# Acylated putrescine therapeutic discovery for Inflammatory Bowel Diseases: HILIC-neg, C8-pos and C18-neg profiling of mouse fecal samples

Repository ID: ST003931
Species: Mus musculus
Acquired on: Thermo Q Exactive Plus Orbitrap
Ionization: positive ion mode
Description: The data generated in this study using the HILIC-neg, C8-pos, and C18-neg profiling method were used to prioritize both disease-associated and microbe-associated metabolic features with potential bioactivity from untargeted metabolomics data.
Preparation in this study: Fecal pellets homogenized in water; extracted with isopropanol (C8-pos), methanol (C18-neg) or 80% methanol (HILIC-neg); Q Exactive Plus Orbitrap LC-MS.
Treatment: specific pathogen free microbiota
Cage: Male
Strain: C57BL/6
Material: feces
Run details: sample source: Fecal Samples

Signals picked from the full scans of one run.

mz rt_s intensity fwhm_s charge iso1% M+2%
448.208 187 2.5e5 4 1 32 -
568.314 187 3.5e5 4 1 36 -
488.253 188 1.2e6 5 1 22 -
572.274 189 4.4e5 5 1 33 8
621.314 189 1.0e6 6 1 37 8
375.214 190 2.7e5 6 1 17 -
334.186 190 9.2e5 6 1 17 -
414.270 190 8.1e5 5 - - -
477.271 190 6.1e5 4 - - -
410.254 190 3.7e5 3 1 29 -
392.229 190 2.8e5 7 - - -
339.142 190 4.4e5 7 1 17 -
227.125 191 2.7e5 6 - - -
458.297 192 6.4e5 4 1 20 -
331.142 192 4.1e5 3 1 19 -
309.160 193 9.8e5 4 1 23 -
567.282 193 3.7e5 8 1 38 -
320.280 193 3.4e5 3 1 19 -
309.087 193 3.1e5 4 1 23 -
591.320 194 9.3e5 3 1 39 -
348.145 194 4.5e5 3 - - -
345.189 194 1.3e6 6 1 16 -
398.239 195 5.4e5 5 1 21 -
502.323 195 4.6e5 4 1 23 -
377.280 195 3.0e5 6 1 23 -
316.155 195 4.1e5 3 1 18 -
321.110 195 1.3e6 3 1 20 -
299.128 195 6.9e5 3 1 20 -
531.311 196 5.7e5 3 1 33 -
238.141 197 2.8e5 4 - - -
327.142 197 4.3e5 10 1 17 -
354.137 197 4.2e5 3 1 20 -
442.265 197 3.8e5 4 1 19 -
277.128 197 3.3e5 5 1 13 -
367.233 198 3.7e5 5 1 15 -
384.260 198 1.1e6 5 1 19 -
507.274 198 4.1e5 3 1 26 -
254.173 198 6.1e5 5 1 13 -
261.110 199 3.0e5 9 - - -
563.322 199 1.3e6 4 1 27 -
252.157 199 4.3e5 12 1 14 -
546.295 199 2.8e5 4 1 17 -
428.286 201 1.4e6 4 1 21 4
268.189 201 5.8e5 13 - - -
549.138 201 4.2e5 5 1 35 -
547.348 201 3.7e5 4 1 31 -
704.351 202 4.1e5 3 1 41 -
472.312 202 1.1e6 5 1 21 -
567.319 203 9.0e5 4 1 35 -
561.292 203 4.8e5 4 1 28 -
686.340 203 3.6e5 3 1 35 -
318.191 203 2.9e5 5 - - -
412.254 203 4.2e5 6 - - -
612.373 204 2.7e5 3 2 66 -
516.338 204 7.3e5 4 1 28 -
367.210 205 3.5e5 18 - - -
573.292 205 9.9e5 3 1 33 -
563.248 205 9.1e5 3 1 36 -
595.275 205 3.8e5 3 1 29 -
547.313 205 6.6e5 4 - - -
560.365 205 4.2e5 4 1 38 -
569.296 205 3.0e5 3 1 31 -
625.285 206 9.9e5 2 1 30 14
630.309 206 8.1e5 2 2 60 -
662.202 206 4.3e5 4 1 28 -
596.256 206 4.2e5 3 1 32 -
414.195 206 3.8e5 3 - - -
369.226 206 3.2e5 8 - - -
462.268 206 1.1e6 3 1 34 -
561.328 206 7.6e5 2 1 29 -
520.271 206 5.4e5 3 1 37 -
656.185 206 5.3e5 4 - - -
651.360 206 5.2e5 5 1 37 -
515.315 206 3.2e5 2 1 31 -
635.266 206 3.0e5 3 - - -
555.282 206 7.2e5 6 - - -
651.230 206 7.2e5 3 1 25 12
583.311 206 2.8e5 3 - - -
542.252 206 6.2e5 4 - - -
456.282 206 5.3e5 4 1 25 -
557.297 206 4.8e5 3 1 30 -
640.220 207 3.3e5 4 - - -
450.285 207 4.8e5 3 1 33 -
553.339 207 7.4e5 5 1 38 -
596.345 207 5.2e5 3 1 36 -
438.285 207 1.2e6 3 - - -
511.256 207 1.2e6 3 1 27 -
533.237 207 3.7e5 3 1 30 -
580.350 207 2.8e5 3 - - -
397.257 207 2.7e5 24 - - -
230.175 208 5.0e5 3 - - -
567.282 208 4.1e5 9 1 41 -
252.157 208 1.4e6 3 1 15 -
565.264 208 3.9e5 4 1 29 -
621.364 208 4.3e5 3 1 32 -
412.237 209 1.5e6 7 1 21 -
525.270 209 2.6e5 6 1 33 -
516.300 209 9.4e5 6 1 31 -
539.286 209 4.1e5 4 - - -
538.281 209 2.6e5 3 - - -
268.188 210 1.1e6 4 1 16 -
410.221 210 4.4e5 5 - - -
261.110 210 3.1e5 4 - - -
428.210 210 3.0e5 3 1 26 -
314.233 210 2.7e5 9 - - -
400.270 211 1.2e6 3 1 27 -
238.178 211 4.5e5 3 1 16 -
298.178 211 3.1e5 5 - - -
530.354 211 1.3e6 3 1 27 5
251.181 211 3.4e5 6 - - -
538.303 212 9.0e5 3 1 28 9
362.217 212 5.5e5 10 1 18 -
543.280 212 3.6e5 3 1 28 -
279.094 212 2.8e5 5 - - -
574.381 212 8.1e5 3 1 34 -
501.270 212 2.5e5 3 1 23 -
618.407 214 4.7e5 3 1 36 -
246.243 214 8.0e5 3 1 15 -
442.317 214 7.5e5 5 - - -
381.311 214 5.8e5 3 1 22 -
633.350 214 4.0e5 7 1 36 -
254.173 214 3.0e5 3 - - -
232.191 214 2.9e5 3 - - -
466.237 214 4.1e5 3 1 30 -
603.303 214 3.4e5 3 1 36 -
298.199 214 6.1e5 6 1 22 -
662.433 214 3.0e5 3 1 36 -
547.325 215 3.1e5 7 - - -
241.141 215 2.7e5 8 - - -
449.154 215 5.0e5 17 - - -
470.297 215 4.0e5 7 - - -
263.082 216 1.1e6 3 1 20 -
514.323 216 3.7e5 4 - - -
392.210 216 2.7e5 9 - - -
498.325 216 2.6e5 4 - - -
461.272 216 1.3e6 4 1 22 -
386.254 216 1.2e6 4 - - -
398.290 216 4.1e5 6 1 23 -
358.259 216 3.9e5 3 1 18 -
422.257 216 3.8e5 3 1 21 -
471.241 216 3.6e5 2 - - -
384.274 217 1.1e6 5 1 21 -
359.270 217 3.5e5 4 - - -
240.196 217 8.3e5 12 1 16 -
509.357 217 4.1e5 2 1 32 -
464.283 217 6.4e5 3 1 24 -
460.244 217 5.5e5 9 1 28 -
256.191 217 2.9e5 3 - - -
517.331 217 2.7e5 3 1 38 -
499.320 217 2.6e5 2 - - -
401.337 218 3.3e5 3 1 35 -
241.180 218 2.6e5 3 - - -
298.178 218 4.3e5 3 - - -
243.195 218 7.3e5 4 1 13 -
279.093 218 3.0e5 3 - - -
318.275 218 2.7e5 3 - - -
501.305 218 2.7e5 3 - - -
504.263 219 1.6e6 3 1 27 -
563.290 219 9.8e5 4 1 28 -
510.272 219 2.8e5 3 - - -
585.272 219 2.5e5 5 - - -
378.212 219 1.0e6 4 1 20 -
487.288 219 6.7e5 3 1 21 -
333.263 219 3.8e5 3 - - -
588.396 219 1.2e6 3 1 29 7
234.185 219 3.4e5 3 - - -
375.228 219 2.7e5 3 - - -
450.306 219 2.7e5 3 - - -
632.422 220 7.9e5 3 1 32 10
383.243 220 5.4e5 3 1 20 -
455.262 220 3.7e5 3 1 22 -
534.255 220 2.7e5 4 1 37 -
427.267 220 5.0e5 11 - - -
571.312 220 2.5e5 4 - - -
326.232 220 7.0e5 3 - - -
316.248 220 5.4e5 4 1 16 -
676.448 220 4.7e5 3 1 43 -
305.175 220 3.9e5 3 - - -
345.242 220 3.0e5 3 1 25 -
251.000 221 8.7e5 3 - - -
512.343 221 3.4e5 5 1 24 -
531.318 221 2.9e5 3 - - -
403.246 221 2.9e5 4 - - -
252.997 221 6.2e5 4 - - -
545.309 221 3.3e5 17 - - -
298.199 221 1.3e6 3 1 18 -
467.320 221 4.8e5 3 - - -
348.274 221 4.9e5 5 1 19 -
555.318 221 3.2e5 3 1 28 -
357.279 221 2.7e5 3 - - -
386.254 222 1.2e6 3 1 23 8
371.241 222 3.2e5 6 - - -
528.338 222 3.2e5 6 - - -
530.317 222 3.2e5 7 - - -
562.305 222 3.8e5 3 1 27 -
529.314 222 8.9e5 8 - - -
311.185 222 3.6e5 7 - - -
279.217 222 2.6e5 4 - - -
353.230 223 1.1e6 11 1 19 -
386.290 223 9.1e5 3 1 26 -
